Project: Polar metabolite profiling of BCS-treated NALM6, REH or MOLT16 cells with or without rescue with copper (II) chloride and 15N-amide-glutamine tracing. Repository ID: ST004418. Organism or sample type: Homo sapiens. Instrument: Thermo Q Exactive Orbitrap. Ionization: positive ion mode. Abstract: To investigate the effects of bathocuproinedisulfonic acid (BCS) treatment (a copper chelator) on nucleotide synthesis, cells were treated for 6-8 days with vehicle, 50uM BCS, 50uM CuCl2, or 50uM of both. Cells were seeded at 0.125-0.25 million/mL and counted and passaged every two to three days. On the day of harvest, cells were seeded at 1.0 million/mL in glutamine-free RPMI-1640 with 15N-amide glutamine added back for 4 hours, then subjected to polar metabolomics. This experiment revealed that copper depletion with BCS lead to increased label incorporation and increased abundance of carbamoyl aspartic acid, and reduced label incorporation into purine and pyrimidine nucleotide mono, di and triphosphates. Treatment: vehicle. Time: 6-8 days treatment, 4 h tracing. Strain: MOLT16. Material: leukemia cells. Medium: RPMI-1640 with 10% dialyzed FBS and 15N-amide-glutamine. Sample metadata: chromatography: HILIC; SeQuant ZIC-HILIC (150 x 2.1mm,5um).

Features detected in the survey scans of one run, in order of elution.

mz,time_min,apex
346.978,5.90,1.4e5
459.070,5.90,1.4e5
796.617,5.90,1.4e5
789.614,5.90,1.3e5
229.199,5.90,9.9e4
227.103,5.90,8.9e4
132.097,5.92,2.0e5
339.025,5.92,2.0e5
153.042,5.92,1.8e5
746.603,5.92,1.5e5
734.566,5.92,1.4e5
203.056,5.92,1.3e5
718.571,5.92,1.1e5
219.057,5.92,9.4e4
133.099,5.94,1.1e5
212.038,5.94,1.1e5
679.005,5.94,1.0e5
768.584,5.94,7.6e4
231.097,5.97,9.4e5
270.090,5.97,2.3e5
279.091,5.97,1.2e5
90.547,5.97,1.1e5
150.058,5.99,7.9e5
73.076,5.99,5.9e5
170.093,5.99,4.5e5
165.077,5.99,4.1e5
117.066,5.99,3.5e5
161.082,5.99,3.2e5
130.061,5.99,2.7e5
158.118,5.99,2.7e5
114.066,5.99,2.6e5
307.048,5.99,2.4e5
264.079,5.99,2.0e5
270.054,5.99,1.6e5
144.113,5.99,1.5e5
786.595,5.99,1.5e5
277.102,5.99,1.4e5
194.093,5.99,1.3e5
177.077,5.99,1.3e5
141.085,5.99,1.2e5
165.066,5.99,1.2e5
171.088,5.99,1.2e5
365.090,5.99,1.0e5
139.062,5.99,9.3e4
312.114,5.99,8.4e4
153.077,6.02,4.2e5
190.109,6.02,3.8e5
225.087,6.02,3.6e5
139.074,6.02,3.2e5
166.109,6.02,1.9e5
245.113,6.02,1.0e5
125.084,6.04,5.2e5
316.040,6.04,2.7e5
300.064,6.04,1.4e5
164.101,6.04,1.1e5
100.087,6.04,1.1e5
180.077,6.04,1.0e5
232.101,6.04,9.7e4
196.043,6.04,9.3e4
253.081,6.07,1.0e6
173.056,6.09,2.4e5
272.124,6.09,1.3e5
214.180,6.09,1.1e5
271.093,6.09,9.6e4
292.113,6.09,8.6e4
170.118,6.09,8.2e4
663.452,6.11,1.6e5
251.185,6.11,1.0e5
209.092,6.14,1.6e5
194.118,6.14,8.1e4
299.123,6.16,1.5e5
721.503,6.16,1.0e5
190.071,6.19,4.1e5
417.102,6.19,8.2e4
118.065,6.21,1.1e5
147.092,6.21,1.1e5
313.142,6.21,8.4e4
352.320,6.21,7.8e4
160.061,6.23,8.7e5
189.074,6.23,2.9e5
157.072,6.23,1.6e5
146.060,6.23,1.5e5
385.086,6.23,1.2e5
228.232,6.23,9.7e4
189.114,6.23,8.1e4
158.068,6.26,7.3e5
155.069,6.26,7.1e5
113.023,6.26,5.9e5
137.045,6.26,2.6e5
556.031,6.26,2.1e5
206.100,6.26,1.8e5
284.063,6.26,1.3e5
680.474,6.26,1.2e5
107.066,6.26,1.2e5
506.043,6.26,1.1e5
229.119,6.26,8.8e4
202.083,6.26,7.6e4
109.063,6.28,7.5e5
104.053,6.28,5.6e5
140.044,6.28,2.1e5
548.011,6.28,1.7e5
155.075,6.28,1.2e5
138.076,6.31,3.5e5
283.091,6.31,2.8e5
450.932,6.31,1.4e5
210.061,6.31,1.3e5
134.118,6.31,1.1e5
338.088,6.31,7.6e4
119.082,6.33,9.6e5
130.098,6.33,4.1e5
99.092,6.33,3.6e5
86.084,6.33,2.7e5
194.140,6.33,2.6e5
155.129,6.33,2.2e5
130.159,6.33,2.0e5
180.125,6.33,2.0e5
206.140,6.33,1.5e5
219.135,6.33,1.4e5
179.129,6.33,1.3e5
129.122,6.33,1.1e5
124.063,6.33,1.1e5
231.135,6.33,1.1e5
125.082,6.36,4.2e5
335.014,6.36,3.0e5
169.145,6.36,1.2e5
516.038,6.38,6.8e5
319.064,6.38,6.3e5
143.082,6.38,6.1e5
459.975,6.38,1.7e5
414.034,6.38,1.2e5
276.195,6.38,9.2e4
313.102,6.38,8.4e4
217.045,6.40,4.1e5
256.056,6.40,3.2e5
131.034,6.40,1.4e5
205.108,6.40,1.2e5
230.103,6.40,1.2e5
152.034,6.40,1.1e5
218.103,6.40,9.8e4
169.061,6.40,9.1e4
72.044,6.43,3.2e5
691.991,6.43,1.2e5
175.090,6.43,9.5e4
178.050,6.43,9.1e4
120.061,6.45,9.9e4
251.185,6.45,7.6e4
262.091,6.48,4.5e5
438.123,6.48,1.0e5
320.068,6.48,1.0e5
233.084,6.50,1.7e5
120.045,6.50,8.1e4
419.964,6.53,6.6e5
199.072,6.53,1.3e5
258.060,6.53,1.1e5
365.090,6.53,9.0e4
90.547,6.55,1.3e5
194.118,6.55,8.4e4
212.056,6.57,3.6e5
100.039,6.57,1.1e5
309.226,6.57,9.6e4
340.113,6.57,8.8e4
123.041,6.57,8.3e4
196.061,6.60,2.4e5
123.075,6.60,1.0e5
194.045,6.60,8.8e4
146.081,6.60,8.0e4
96.056,6.60,8.0e4
138.066,6.62,5.5e5
273.082,6.62,3.7e5
428.083,6.62,2.8e5
445.108,6.62,2.7e5
295.048,6.62,2.3e5
216.061,6.62,2.1e5
263.087,6.62,1.6e5
171.088,6.62,1.4e5
172.108,6.62,1.3e5
167.045,6.62,1.1e5
121.076,6.62,1.0e5
179.093,6.65,8.9e5
217.046,6.65,7.3e5
131.082,6.65,6.8e5
167.093,6.65,6.1e5
203.067,6.65,4.9e5
156.077,6.65,4.0e5
128.082,6.65,3.9e5
170.093,6.65,3.8e5
73.076,6.65,3.4e5
117.066,6.65,2.9e5
193.109,6.65,2.7e5
164.082,6.65,2.6e5
144.077,6.65,2.5e5
142.061,6.65,2.2e5
209.103,6.65,2.2e5
206.104,6.65,2.0e5
208.119,6.65,1.8e5
172.072,6.65,1.7e5
150.066,6.65,1.6e5
128.144,6.65,1.6e5
147.077,6.65,1.5e5
100.051,6.65,1.5e5
